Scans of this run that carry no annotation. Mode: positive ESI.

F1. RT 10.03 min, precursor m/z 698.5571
ms2 = [(153.0557, 11), (163.0751, 15), (181.0483, 55), (184.0744, 20), (207.0643, 19), (209.0794, 26), (210.0846, 12), (225.0761, 14), (235.0612, 26), (253.0707, 100), (254.0753, 11), (271.0826, 13), (309.1342, 17), (323.1153, 11), (327.1417, 25), (328.1495, 12), (360.3266, 20), (361.3261, 10)]

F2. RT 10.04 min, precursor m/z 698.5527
ms2 = [(163.0736, 10), (164.0742, 8), (181.0481, 36), (181.0845, 11), (184.0725, 9), (207.0634, 22), (209.0807, 13), (225.0722, 11), (235.0603, 15), (236.0617, 8), (253.0681, 100), (254.0726, 20), (271.0854, 7), (309.1322, 12), (310.1407, 7), (327.1420, 17), (362.2776, 6), (439.2620, 11)]

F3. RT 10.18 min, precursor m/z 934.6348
ms2 = [(184.0761, 27), (415.1739, 41), (471.2362, 45), (472.2401, 29), (494.5666, 35), (495.5689, 24), (527.2977, 81), (528.3004, 35), (581.2372, 31), (582.2366, 33), (637.2979, 83), (638.3046, 32), (675.3509, 31), (693.3590, 100), (731.4116, 30), (732.4128, 24), (749.4211, 53), (750.4249, 26)]

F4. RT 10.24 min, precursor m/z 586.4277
ms2 = [(139.0738, 15), (163.0750, 19), (169.0878, 17), (177.0533, 14), (181.0468, 26), (182.0511, 15), (193.0495, 37), (207.0643, 17), (209.0793, 35), (211.0623, 23), (213.0745, 100), (214.0778, 24), (229.0646, 16), (235.0595, 39), (253.0698, 98), (263.1278, 24), (269.1395, 50), (309.1310, 21)]

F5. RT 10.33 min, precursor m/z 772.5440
ms2 = [(101.0693, 9), (146.9819, 5), (184.0726, 100), (185.0770, 10), (278.1112, 4), (295.1194, 11), (307.1873, 4), (334.1662, 16), (335.1660, 5), (352.1751, 8), (408.2385, 8), (494.5610, 11), (495.5719, 5), (577.5163, 5), (597.4693, 4), (628.5433, 4), (760.5876, 4), (772.5416, 14)]

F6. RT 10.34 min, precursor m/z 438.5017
ms2 = [(101.0725, 6), (102.0943, 7), (107.0870, 7), (123.1238, 7), (132.1025, 6), (134.0908, 6), (162.1371, 8), (186.1786, 7), (187.1074, 6), (211.1703, 7), (214.2159, 7), (248.1327, 8), (284.0533, 6), (295.2987, 8), (359.3264, 7), (372.3365, 6), (377.3435, 6), (438.5013, 100)]

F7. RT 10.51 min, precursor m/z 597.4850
ms2 = [(124.0874, 4), (133.0623, 8), (161.0581, 19), (163.1110, 6), (179.0703, 19), (189.0527, 17), (190.1212, 6), (207.0640, 27), (225.0748, 100), (226.0773, 5), (236.1271, 9), (262.1045, 13), (264.1234, 29), (265.1269, 4), (281.1393, 7), (282.1371, 6), (299.1522, 13), (488.2874, 5)]

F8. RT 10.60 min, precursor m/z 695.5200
ms2 = [(181.0502, 9), (230.1562, 6), (253.0694, 15), (256.1307, 10), (274.1438, 25), (275.1477, 6), (284.1261, 7), (302.1398, 13), (311.2881, 7), (320.1492, 100), (320.2224, 6), (321.1508, 17), (322.1538, 6), (331.2093, 7), (376.2086, 6), (394.2191, 10), (482.5349, 5), (552.3239, 7)]

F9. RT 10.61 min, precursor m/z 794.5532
ms2 = [(130.0962, 26), (130.1569, 42), (132.1001, 21), (184.0730, 100), (185.0725, 27), (186.0758, 29), (320.1481, 20), (348.1431, 25), (551.3271, 42), (552.3353, 24), (607.3862, 60), (608.3894, 23), (653.5527, 25), (654.5490, 31), (663.4544, 64), (664.4644, 20), (737.4652, 28), (792.8323, 21)]

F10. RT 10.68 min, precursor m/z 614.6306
ms2 = [(101.9833, 12), (167.1519, 11), (171.1676, 11), (175.1283, 12), (181.1075, 12), (189.1507, 10), (195.1835, 12), (211.1982, 11), (221.1478, 16), (239.1631, 17), (247.2833, 11), (259.1974, 10), (432.3939, 10), (502.4682, 43), (503.4707, 15), (587.7273, 12), (612.7639, 11), (614.6274, 100)]

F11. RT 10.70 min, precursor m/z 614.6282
ms2 = [(124.1233, 8), (127.1249, 11), (133.1255, 10), (221.1468, 11), (239.1619, 9), (241.1467, 8), (264.1884, 8), (276.2086, 13), (276.2438, 9), (307.3028, 8), (357.3256, 8), (390.3099, 18), (391.3043, 13), (450.5045, 8), (502.4720, 19), (503.4741, 20), (584.5110, 10), (614.6266, 100)]

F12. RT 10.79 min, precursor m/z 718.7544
ms2 = [(109.1336, 7), (121.1374, 8), (184.1284, 75), (185.1307, 16), (495.4155, 30), (519.6541, 11), (536.6671, 18), (537.6714, 11), (551.4924, 54), (575.6760, 21), (577.6920, 100), (578.6962, 28), (579.6989, 19), (607.5726, 56), (608.5759, 7), (663.6545, 40), (698.7538, 10), (717.0361, 7)]

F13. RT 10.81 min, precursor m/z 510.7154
ms2 = [(137.1766, 2), (181.1212, 2), (253.7641, 2), (280.3488, 2), (308.1387, 2), (492.6965, 13), (493.7057, 4), (506.8421, 2), (507.6059, 2), (508.5451, 2), (508.7355, 100), (508.7973, 4), (508.9280, 3), (510.7166, 72)]

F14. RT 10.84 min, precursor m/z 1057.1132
ms2 = [(89.0851, 6), (111.1531, 6), (391.3943, 8), (391.4387, 7), (392.4765, 7), (393.3423, 10), (394.4668, 100), (395.2589, 7), (395.4718, 45), (396.4673, 13), (397.4106, 6), (607.5734, 13), (663.6585, 23), (664.6575, 13), (665.6574, 10), (723.7423, 6), (782.8106, 5), (1055.0823, 7)]

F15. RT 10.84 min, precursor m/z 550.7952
ms2 = [(109.1022, 12), (132.1201, 7), (133.1298, 6), (137.1745, 7), (177.2230, 6), (215.2443, 8), (419.3450, 6), (449.5168, 6), (464.6683, 9), (496.7073, 6), (497.4741, 6), (503.0013, 7), (506.7205, 6), (508.5859, 6), (530.2340, 6), (535.6775, 10), (548.7456, 6), (550.7942, 100)]

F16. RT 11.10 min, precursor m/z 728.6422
ms2 = [(184.1007, 100), (207.1362, 28), (233.1186, 22), (235.1330, 38), (261.1121, 35), (279.1271, 88), (280.1387, 31), (291.2150, 19), (297.1430, 58), (298.1455, 33), (335.2122, 14), (337.3227, 20), (353.2113, 64), (353.2469, 24), (394.2980, 14), (410.2784, 17), (685.5381, 45), (686.5399, 47)]

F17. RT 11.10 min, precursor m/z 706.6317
ms2 = [(111.1322, 14), (184.1007, 100), (291.2761, 12), (311.2764, 12), (482.3477, 12), (495.3405, 17), (522.6763, 34), (523.6931, 12), (551.4289, 12), (563.6180, 15), (564.6240, 14), (594.4935, 12), (596.5015, 12), (605.6465, 12), (703.6244, 12), (704.6290, 13), (704.9088, 16), (706.6390, 44)]

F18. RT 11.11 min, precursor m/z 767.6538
ms2 = [(101.0842, 40), (109.8491, 19), (147.0063, 16), (164.0335, 48), (184.1000, 100), (204.1813, 15), (239.0831, 16), (286.3537, 25), (291.2863, 16), (338.3315, 15), (383.4120, 17), (563.4955, 15), (578.6069, 22), (626.6090, 18), (627.6378, 16), (628.6586, 18), (723.6035, 32), (767.6466, 20)]

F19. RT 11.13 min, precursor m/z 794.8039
ms2 = [(105.1039, 17), (124.1277, 17), (159.1566, 15), (164.0579, 20), (184.1271, 100), (185.1287, 30), (346.2927, 15), (362.2653, 19), (385.2331, 14), (466.6832, 22), (480.4714, 18), (494.7145, 36), (522.7641, 26), (523.7531, 17), (651.7330, 14), (653.6745, 14), (653.7418, 42), (709.5904, 14)]

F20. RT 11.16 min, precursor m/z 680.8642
ms2 = [(123.1526, 49), (155.1376, 51), (220.1598, 47), (253.1475, 45), (263.3151, 49), (265.2619, 54), (266.1886, 54), (495.4178, 59), (551.4921, 83), (552.5044, 82), (555.5058, 56), (607.5796, 96), (608.5811, 100), (645.8370, 56), (663.6487, 69), (664.6615, 59), (677.7326, 76), (678.7346, 54)]

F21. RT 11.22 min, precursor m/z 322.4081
ms2 = [(82.0881, 74), (89.9940, 73), (97.0784, 68), (98.0859, 79), (110.0995, 83), (123.0802, 69), (123.1530, 100), (124.1168, 88), (149.0696, 79), (152.1487, 70), (185.1930, 69), (191.1464, 79), (199.1867, 64), (223.2339, 70), (235.1642, 85), (244.1168, 68), (248.2407, 65), (307.1742, 74)]

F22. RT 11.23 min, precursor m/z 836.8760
ms2 = [(124.1219, 14), (184.1294, 100), (185.1328, 13), (279.1736, 15), (281.1362, 8), (283.1017, 7), (297.1872, 12), (326.2426, 6), (334.2342, 7), (336.2505, 6), (466.6720, 7), (494.7138, 12), (522.7609, 9), (523.7565, 7), (832.9446, 6), (833.8953, 9), (834.8248, 13), (836.8689, 12)]

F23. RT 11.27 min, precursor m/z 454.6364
ms2 = [(106.0300, 18), (109.1346, 20), (111.1490, 22), (137.1397, 16), (179.1605, 16), (187.0928, 15), (202.2057, 20), (207.1834, 16), (235.7495, 19), (251.2817, 16), (263.3261, 17), (273.3105, 16), (340.2872, 17), (394.4723, 17), (417.5121, 15), (429.3719, 17), (452.6590, 100), (452.7476, 18)]

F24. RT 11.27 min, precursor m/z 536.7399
ms2 = [(109.1293, 3), (118.1196, 3), (127.1113, 3), (133.1024, 3), (152.1019, 3), (171.2088, 2), (193.2491, 3), (339.4112, 3), (359.7911, 3), (396.7421, 4), (485.4205, 3), (492.6962, 8), (497.5056, 3), (518.7276, 2), (533.7116, 3), (534.7197, 5), (534.7626, 3), (536.7399, 100)]

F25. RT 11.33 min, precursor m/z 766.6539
ms2 = [(100.0077, 8), (120.9821, 9), (164.0326, 10), (184.0625, 8), (184.1003, 100), (185.1045, 19), (186.1045, 10), (232.1471, 8), (337.3278, 8), (603.6352, 11), (604.6252, 10), (623.5963, 12), (625.6096, 15), (626.6089, 8), (627.6348, 15), (723.6029, 14), (762.7009, 21), (766.6480, 15)]

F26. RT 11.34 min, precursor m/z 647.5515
ms2 = [(167.0959, 5), (213.1077, 11), (229.1088, 5), (231.1187, 4), (252.3031, 4), (263.3034, 4), (264.3096, 20), (282.3195, 10), (286.1863, 4), (304.1982, 4), (322.2115, 5), (368.4511, 4), (405.2517, 3), (479.3412, 4), (490.4341, 4), (535.4102, 9), (536.4172, 5), (647.5513, 100)]

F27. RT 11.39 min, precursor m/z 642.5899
ms2 = [(139.0947, 11), (163.0985, 20), (181.0761, 68), (182.0789, 12), (207.0950, 16), (209.1116, 36), (213.1071, 21), (225.1085, 16), (229.1082, 12), (235.0927, 38), (236.0978, 12), (253.1086, 100), (254.1118, 31), (264.3112, 11), (309.1773, 42), (310.1844, 13), (327.1977, 19), (383.2646, 11)]

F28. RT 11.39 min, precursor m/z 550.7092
ms2 = [(88.0833, 4), (95.0949, 4), (109.0943, 6), (143.1067, 4), (184.0482, 4), (210.1950, 4), (240.3046, 4), (254.3154, 10), (261.1441, 4), (281.2484, 4), (282.3544, 6), (284.3326, 12), (308.3776, 4), (322.3926, 4), (532.5710, 4), (534.6486, 7), (548.6539, 7), (550.7100, 100)]

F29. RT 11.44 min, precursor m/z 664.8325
ms2 = [(79.0780, 48), (95.1108, 86), (125.1099, 48), (135.1576, 52), (152.1965, 48), (237.9027, 49), (280.3490, 57), (283.3530, 51), (291.0415, 52), (521.6221, 100), (523.6290, 67), (537.7466, 77), (628.7956, 66), (647.8782, 56), (662.6713, 69), (662.8354, 63), (662.9600, 51), (664.8376, 67)]

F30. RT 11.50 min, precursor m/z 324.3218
ms2 = [(85.0231, 11), (91.0699, 13), (95.0976, 11), (98.0200, 14), (100.0370, 16), (103.0508, 13), (126.0568, 11), (133.1272, 16), (138.9551, 13), (158.1324, 11), (164.9543, 12), (181.0948, 11), (238.1440, 14), (250.2275, 11), (276.2751, 12), (293.2821, 11), (322.2380, 12), (324.3236, 100)]

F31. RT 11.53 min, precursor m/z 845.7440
ms2 = [(124.1077, 11), (184.1008, 44), (252.3056, 12), (264.3090, 23), (269.1432, 10), (279.1338, 20), (297.1444, 19), (298.1458, 10), (495.7230, 8), (522.6799, 16), (523.6855, 10), (644.7371, 16), (786.7231, 11), (842.7825, 10), (843.7653, 10), (843.8281, 12), (843.9908, 10), (845.7468, 100)]

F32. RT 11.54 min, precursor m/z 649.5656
ms2 = [(97.0795, 8), (121.0805, 7), (149.0812, 10), (213.1080, 32), (214.1150, 7), (252.3091, 13), (253.3046, 11), (264.3115, 100), (265.3130, 30), (282.3234, 41), (475.3798, 9), (535.4051, 14), (589.5422, 9), (590.5386, 11), (632.7360, 8), (647.5515, 42), (647.7281, 11), (649.5701, 47)]

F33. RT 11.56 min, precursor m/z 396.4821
ms2 = [(95.0630, 10), (102.1067, 11), (133.1196, 8), (141.0986, 11), (144.1577, 8), (148.1122, 8), (173.1636, 8), (183.1073, 10), (185.1683, 11), (189.1909, 8), (200.2301, 11), (215.2538, 12), (228.1614, 9), (228.2644, 13), (295.2096, 11), (381.4391, 9), (394.4044, 12), (396.4830, 100)]

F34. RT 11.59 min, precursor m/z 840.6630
ms2 = [(184.0728, 65), (244.1364, 11), (264.2715, 18), (279.0868, 55), (282.2815, 8), (283.2816, 8), (297.0977, 100), (298.0970, 12), (308.1498, 8), (336.1444, 14), (346.1684, 10), (364.1781, 25), (454.4987, 9), (494.5724, 9), (642.6168, 15), (644.6542, 12), (651.5154, 11), (837.6218, 10)]

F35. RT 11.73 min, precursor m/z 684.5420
ms2 = [(135.1151, 15), (195.1429, 16), (197.0832, 16), (225.0762, 100), (226.0790, 19), (230.1412, 32), (264.1237, 21), (264.2655, 27), (265.2722, 16), (282.2805, 18), (295.1866, 18), (399.3336, 16), (456.3090, 15), (494.5661, 17), (547.4675, 31), (590.5604, 15), (664.6299, 15), (684.5359, 18)]

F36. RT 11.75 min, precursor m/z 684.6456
ms2 = [(151.0968, 12), (161.0871, 12), (167.1594, 13), (207.0954, 35), (225.1096, 100), (226.1148, 15), (227.1222, 17), (236.1625, 12), (243.1244, 22), (282.1728, 13), (282.3227, 12), (299.3036, 13), (337.2415, 13), (355.2648, 21), (467.4060, 36), (545.5242, 12), (547.5524, 30), (682.8196, 18)]

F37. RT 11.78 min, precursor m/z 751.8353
ms2 = [(184.1348, 27), (247.2533, 14), (251.1719, 24), (252.1747, 15), (253.1593, 16), (292.2513, 15), (302.2433, 15), (320.2575, 100), (320.2918, 22), (321.2629, 31), (338.2681, 32), (450.4397, 21), (494.7355, 25), (495.7276, 16), (747.7569, 19), (748.0851, 15), (748.7610, 35), (749.8016, 21)]

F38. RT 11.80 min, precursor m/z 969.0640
ms2 = [(202.1302, 12), (315.1938, 14), (331.2462, 15), (333.2066, 12), (351.2281, 100), (369.2397, 23), (407.3087, 36), (408.3037, 19), (408.3344, 17), (425.3246, 24), (426.3242, 15), (464.3748, 17), (494.7354, 11), (522.7706, 17), (537.4827, 16), (538.4936, 14), (661.6866, 24), (662.6924, 11)]

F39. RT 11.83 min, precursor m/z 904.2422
ms2 = [(147.8956, 52), (184.1287, 75), (227.2559, 56), (229.1558, 47), (453.4328, 70), (466.6840, 58), (494.7223, 100), (495.7272, 84), (510.7278, 52), (523.7596, 58), (577.6924, 88), (601.7219, 67), (604.7151, 86), (605.7381, 72), (619.7248, 51), (627.7311, 56), (836.9081, 56), (901.9896, 53)]

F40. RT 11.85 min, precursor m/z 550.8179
ms2 = [(85.0943, 6), (97.1097, 5), (101.1052, 9), (103.1148, 7), (109.1401, 5), (124.1329, 5), (144.1311, 5), (366.4400, 5), (423.3101, 5), (464.6675, 8), (506.7391, 7), (507.7112, 5), (508.7225, 10), (509.7291, 6), (518.7008, 7), (532.7759, 7), (548.6868, 6), (550.8202, 100)]

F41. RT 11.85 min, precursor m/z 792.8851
ms2 = [(84.1178, 7), (112.0884, 6), (131.1130, 6), (165.1441, 6), (184.1371, 100), (185.1401, 19), (186.1413, 10), (320.2628, 7), (483.6990, 8), (494.7390, 26), (495.7372, 10), (510.7388, 7), (522.7795, 7), (536.7574, 9), (675.8621, 6), (788.8912, 8), (789.8846, 6), (790.8881, 9)]

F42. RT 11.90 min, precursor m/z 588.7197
ms2 = [(121.1003, 15), (125.1306, 17), (136.1216, 15), (138.1729, 15), (169.1547, 14), (194.1846, 17), (195.1888, 16), (217.2739, 18), (269.3358, 17), (313.3763, 23), (460.9731, 15), (461.5453, 14), (523.5797, 13), (543.4307, 13), (552.6777, 15), (585.7074, 22), (585.8085, 14), (588.7217, 100)]

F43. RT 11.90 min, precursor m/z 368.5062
ms2 = [(81.0961, 66), (99.0743, 75), (100.1120, 88), (105.1001, 69), (107.0865, 67), (122.1528, 69), (158.2035, 73), (175.2148, 85), (195.1721, 65), (213.1836, 100), (219.1712, 77), (223.1331, 71), (261.3080, 80), (288.2145, 77), (317.3879, 79), (327.1131, 65), (339.2919, 74), (363.9418, 62)]

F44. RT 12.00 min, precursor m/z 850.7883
ms2 = [(125.1470, 14), (184.0961, 27), (208.1731, 17), (258.3145, 17), (279.1263, 18), (299.1013, 16), (302.1691, 14), (371.1482, 22), (522.6743, 17), (551.5645, 16), (561.4749, 14), (565.6373, 16), (577.5948, 16), (794.7025, 20), (846.7229, 51), (847.7331, 51), (848.7147, 16), (850.7820, 100)]

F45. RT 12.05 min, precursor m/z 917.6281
ms2 = [(101.0704, 56), (277.2143, 64), (311.1137, 41), (351.1056, 61), (352.1044, 54), (374.1581, 41), (392.1656, 51), (426.1876, 42), (466.5326, 51), (494.5677, 63), (522.5869, 66), (523.5891, 47), (536.5665, 44), (575.4968, 43), (603.5306, 64), (605.5430, 43), (915.6773, 44), (917.6347, 100)]

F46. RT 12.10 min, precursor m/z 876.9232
ms2 = [(184.0972, 14), (195.1815, 10), (250.3085, 10), (266.2912, 22), (307.1321, 10), (523.6747, 10), (575.5211, 14), (575.5809, 53), (576.5894, 23), (577.5990, 100), (578.6042, 44), (579.6133, 16), (601.6021, 24), (602.6057, 10), (603.6208, 47), (604.6263, 38), (605.6315, 11), (618.6058, 10)]

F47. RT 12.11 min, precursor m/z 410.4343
ms2 = [(86.0907, 19), (95.0806, 18), (101.0685, 14), (112.1103, 18), (116.1065, 18), (142.0725, 19), (145.0631, 15), (158.1508, 21), (180.9243, 14), (186.1975, 15), (187.1019, 14), (200.1981, 15), (202.1548, 21), (230.2462, 15), (243.2842, 14), (351.2295, 14), (363.2860, 20), (410.4331, 100)]

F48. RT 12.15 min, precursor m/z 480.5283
ms2 = [(218.2198, 2), (226.2599, 2), (228.2422, 3), (229.2412, 2), (230.2495, 2), (242.2905, 2), (254.2889, 5), (256.2701, 16), (257.2736, 2), (258.2855, 2), (282.3206, 3), (284.3042, 3), (284.3438, 2), (298.3195, 2), (352.4265, 2), (464.5331, 3), (477.4983, 2), (480.5283, 100)]

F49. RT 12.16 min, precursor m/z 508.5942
ms2 = [(95.0836, 7), (96.0826, 6), (140.0740, 6), (179.1165, 5), (250.2708, 6), (254.2903, 13), (256.2740, 15), (256.3119, 10), (270.3250, 11), (282.3215, 15), (284.3045, 8), (409.2820, 6), (464.5438, 5), (492.5632, 20), (506.4798, 6), (506.5504, 7), (506.8205, 5), (508.5950, 100)]

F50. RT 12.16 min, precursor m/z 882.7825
ms2 = [(101.0737, 31), (279.0931, 29), (325.0948, 68), (343.3061, 32), (412.4652, 37), (468.5566, 33), (493.2851, 43), (507.4024, 29), (575.1646, 32), (577.5422, 44), (579.5507, 51), (583.3457, 31), (599.5274, 34), (603.5505, 48), (879.7590, 82), (880.7751, 44), (880.9949, 31), (882.7767, 100)]

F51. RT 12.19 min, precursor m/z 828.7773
ms2 = [(124.0979, 9), (125.0102, 8), (130.1089, 9), (184.0913, 100), (185.0907, 9), (252.2925, 8), (264.2953, 14), (273.1933, 8), (292.3282, 8), (315.6890, 9), (351.1479, 8), (385.4322, 9), (477.3550, 11), (480.3784, 10), (522.6483, 9), (630.6833, 17), (648.6917, 8), (826.7589, 9)]

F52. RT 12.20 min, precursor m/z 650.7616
ms2 = [(93.0846, 4), (101.0932, 4), (135.1409, 6), (204.1713, 4), (247.2860, 5), (250.2976, 5), (252.3131, 10), (264.3157, 100), (264.8340, 4), (265.3188, 17), (266.3225, 7), (276.1759, 4), (282.3303, 18), (292.3499, 9), (293.2958, 4), (536.6756, 4), (615.7487, 5), (632.7420, 10)]

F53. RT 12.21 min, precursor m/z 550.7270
ms2 = [(94.0770, 8), (101.0889, 8), (117.0786, 8), (135.0700, 8), (141.0921, 8), (167.1330, 9), (179.1726, 8), (181.0797, 15), (252.3114, 12), (264.3196, 41), (267.3140, 8), (311.3442, 9), (503.4247, 8), (520.6684, 10), (534.6174, 8), (534.6663, 9), (535.6567, 9), (550.7270, 100)]

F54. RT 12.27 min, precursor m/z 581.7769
ms2 = [(111.8579, 13), (133.1169, 15), (154.1069, 13), (180.1378, 13), (303.2989, 17), (311.3671, 14), (446.5096, 14), (492.6695, 20), (510.6932, 17), (511.6793, 15), (532.8364, 15), (534.7242, 15), (536.7059, 100), (537.5552, 14), (537.7120, 32), (545.6566, 15), (562.7245, 18), (562.7717, 15)]

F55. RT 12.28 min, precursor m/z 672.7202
ms2 = [(87.0558, 12), (133.1010, 14), (181.1484, 14), (190.0856, 17), (209.1113, 12), (239.1817, 13), (253.2898, 14), (282.3244, 11), (310.7609, 15), (317.2249, 11), (353.2165, 11), (435.5024, 15), (480.5836, 11), (535.6318, 11), (669.6432, 14), (670.5939, 12), (670.7039, 21), (672.7203, 100)]

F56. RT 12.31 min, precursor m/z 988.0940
ms2 = [(124.0927, 9), (132.1050, 11), (307.1589, 7), (454.5171, 20), (480.5337, 100), (481.5381, 31), (482.5464, 18), (483.5610, 9), (494.5807, 47), (495.5528, 16), (495.5910, 23), (496.5603, 7), (496.5946, 8), (508.5638, 67), (509.5676, 31), (510.5772, 29), (522.6201, 10), (536.6011, 7)]

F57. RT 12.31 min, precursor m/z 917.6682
ms2 = [(280.1027, 15), (284.1796, 14), (292.0276, 15), (299.0778, 15), (351.1258, 19), (353.1276, 17), (407.1838, 17), (480.5282, 23), (494.5884, 28), (522.6183, 25), (577.5462, 19), (579.5514, 18), (859.6615, 20), (885.3947, 15), (914.6993, 16), (915.6349, 24), (915.7238, 28), (917.6672, 100)]

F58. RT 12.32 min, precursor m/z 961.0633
ms2 = [(309.2865, 3), (315.1995, 3), (392.2159, 3), (424.4662, 3), (452.5051, 3), (454.5162, 7), (466.5576, 3), (480.3481, 3), (480.5333, 100), (481.5365, 25), (482.5465, 26), (483.5496, 9), (509.6048, 3), (510.5791, 3), (522.6151, 6), (784.6235, 3), (957.7028, 3), (958.7029, 6)]

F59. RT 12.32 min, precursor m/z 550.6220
ms2 = [(101.0699, 4), (137.1293, 5), (174.1012, 4), (224.1298, 4), (254.2799, 11), (268.2909, 4), (282.3122, 22), (284.2904, 5), (298.3422, 6), (350.6949, 4), (489.5297, 4), (493.5468, 7), (495.5627, 4), (508.4404, 4), (508.5435, 12), (509.5396, 7), (520.5810, 7), (550.6225, 100)]

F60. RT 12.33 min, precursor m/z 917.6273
ms2 = [(109.1013, 27), (168.1131, 20), (183.1251, 21), (311.1063, 24), (383.2743, 21), (480.5072, 24), (494.5587, 41), (495.5515, 19), (523.5938, 28), (536.5721, 16), (577.5078, 18), (603.5239, 30), (707.4905, 17), (748.6245, 16), (794.6053, 17), (915.5892, 54), (915.6711, 23), (917.6244, 100)]

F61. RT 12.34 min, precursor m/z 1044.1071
ms2 = [(143.0843, 8), (169.1585, 7), (247.1645, 11), (351.1050, 7), (405.1170, 9), (423.1283, 8), (451.2198, 8), (494.5623, 8), (507.3742, 7), (508.5402, 100), (509.5461, 45), (510.5540, 67), (511.5575, 10), (512.5712, 10), (536.5719, 95), (536.6344, 9), (537.5742, 48), (538.5677, 7)]

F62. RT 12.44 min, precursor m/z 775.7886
ms2 = [(112.1494, 17), (153.1295, 16), (184.1307, 46), (218.1615, 14), (243.2343, 14), (279.2884, 15), (480.6664, 15), (481.6834, 13), (494.7277, 51), (495.7397, 34), (508.7434, 15), (522.7661, 16), (523.7854, 17), (583.6157, 15), (634.7992, 19), (637.7648, 18), (774.1005, 15), (775.7885, 100)]

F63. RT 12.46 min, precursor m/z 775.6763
ms2 = [(68.0372, 16), (101.0894, 15), (125.1048, 19), (133.1062, 17), (184.1066, 78), (267.1323, 24), (269.2276, 15), (285.1475, 30), (301.1217, 17), (302.2059, 16), (494.6550, 100), (495.6586, 57), (522.6903, 28), (536.6688, 21), (661.7321, 17), (758.8787, 17), (772.7230, 19), (775.6803, 89)]

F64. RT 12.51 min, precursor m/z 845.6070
ms2 = [(184.0724, 100), (264.2680, 23), (280.0897, 17), (282.2761, 17), (297.0923, 51), (298.0993, 35), (339.2656, 21), (480.5128, 22), (494.5654, 26), (522.5886, 27), (537.5759, 17), (666.6367, 32), (667.6350, 18), (684.6416, 16), (786.6121, 16), (843.6091, 22), (843.6836, 18), (845.6055, 61)]

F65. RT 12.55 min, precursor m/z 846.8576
ms2 = [(184.1048, 76), (279.1336, 37), (282.3278, 53), (297.1535, 23), (348.2024, 24), (384.4591, 22), (494.6529, 32), (522.6936, 20), (549.9507, 19), (577.6274, 18), (648.7493, 20), (666.7591, 43), (667.7711, 36), (684.7745, 100), (685.7769, 36), (686.7830, 21), (842.9926, 31), (843.6747, 20)]

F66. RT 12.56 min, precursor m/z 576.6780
ms2 = [(89.0741, 10), (111.1353, 11), (123.0735, 10), (133.1089, 9), (195.1568, 14), (252.3137, 15), (264.3194, 24), (265.3160, 16), (292.3642, 10), (303.1767, 10), (535.5427, 11), (536.5611, 9), (536.6738, 100), (537.6801, 33), (538.6824, 14), (574.5083, 11), (574.5462, 15), (574.6407, 13)]

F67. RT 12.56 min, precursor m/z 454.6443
ms2 = [(109.0979, 91), (110.8472, 75), (125.1353, 60), (127.1494, 90), (132.1431, 83), (156.9708, 100), (177.1388, 62), (217.2655, 100), (229.9138, 77), (254.2065, 57), (255.2187, 60), (325.3648, 57), (410.4362, 70), (415.2312, 89), (430.3273, 60), (444.1037, 77), (452.3670, 58), (452.6668, 88)]

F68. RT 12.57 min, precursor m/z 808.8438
ms2 = [(165.0532, 16), (184.1308, 100), (327.3488, 18), (441.4848, 16), (480.6837, 20), (481.6715, 19), (495.7189, 24), (510.7167, 19), (523.7747, 19), (623.6995, 20), (625.7130, 55), (747.7416, 17), (749.7443, 34), (750.7529, 20), (750.8062, 19), (805.8870, 20), (807.0588, 18), (808.8359, 65)]

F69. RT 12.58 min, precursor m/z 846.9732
ms2 = [(136.1706, 20), (179.9308, 21), (184.1314, 100), (297.1872, 36), (348.2570, 24), (494.7276, 26), (507.2642, 18), (510.7150, 28), (522.7613, 25), (536.7582, 25), (575.6919, 21), (577.7076, 21), (648.8370, 21), (649.7161, 19), (666.8489, 80), (667.8605, 26), (684.8730, 87), (685.8749, 27)]

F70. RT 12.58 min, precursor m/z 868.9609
ms2 = [(217.2011, 26), (275.2381, 23), (279.1777, 50), (280.1780, 40), (297.1988, 39), (305.1978, 25), (313.3775, 32), (323.2160, 86), (326.2009, 25), (362.2750, 81), (380.2930, 25), (397.3098, 32), (535.1396, 25), (551.6707, 27), (575.6968, 32), (811.8575, 30), (864.9677, 39), (868.9623, 100)]

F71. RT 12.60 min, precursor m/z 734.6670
ms2 = [(101.1203, 4), (125.0164, 4), (135.1286, 4), (184.0972, 100), (185.1001, 10), (199.1637, 4), (225.1640, 4), (238.2494, 4), (254.2222, 4), (480.5783, 13), (494.3883, 4), (508.7327, 4), (536.4795, 4), (536.6507, 7), (591.6128, 4), (687.6708, 6), (732.7797, 6), (734.6691, 7)]

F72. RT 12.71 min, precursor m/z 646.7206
ms2 = [(111.1083, 4), (141.0850, 4), (149.1550, 5), (165.1367, 5), (186.8229, 5), (252.3078, 12), (262.2928, 8), (264.3110, 100), (265.3126, 13), (282.3200, 12), (283.3450, 4), (292.3571, 5), (300.3394, 4), (610.6824, 7), (632.7392, 9), (643.6917, 6), (644.7042, 7), (646.7224, 16)]

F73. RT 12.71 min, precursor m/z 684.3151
ms2 = [(199.1918, 14), (225.1246, 15), (239.0940, 51), (239.1332, 14), (247.2131, 15), (355.1302, 26), (357.1235, 19), (359.0897, 18), (414.3715, 14), (429.1595, 100), (430.1512, 36), (431.1544, 16), (445.1941, 21), (490.1328, 19), (616.6641, 22), (682.7147, 39), (682.7857, 18), (684.3079, 15)]

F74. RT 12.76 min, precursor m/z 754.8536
ms2 = [(125.1272, 5), (167.1679, 6), (181.1025, 8), (184.1302, 100), (185.1329, 11), (193.1176, 5), (226.1585, 5), (253.1501, 33), (254.1522, 9), (271.1631, 7), (279.2904, 5), (450.1145, 6), (482.6841, 6), (556.7381, 5), (570.7292, 5), (617.7003, 5), (752.7269, 6), (752.7778, 6)]

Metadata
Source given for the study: Pseudomonas aeruginosa group
Mass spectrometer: maXis
Sample: setting: pH 7.5; material: sputum culture in artificial CF medium
Title: WinCF pH Experiments
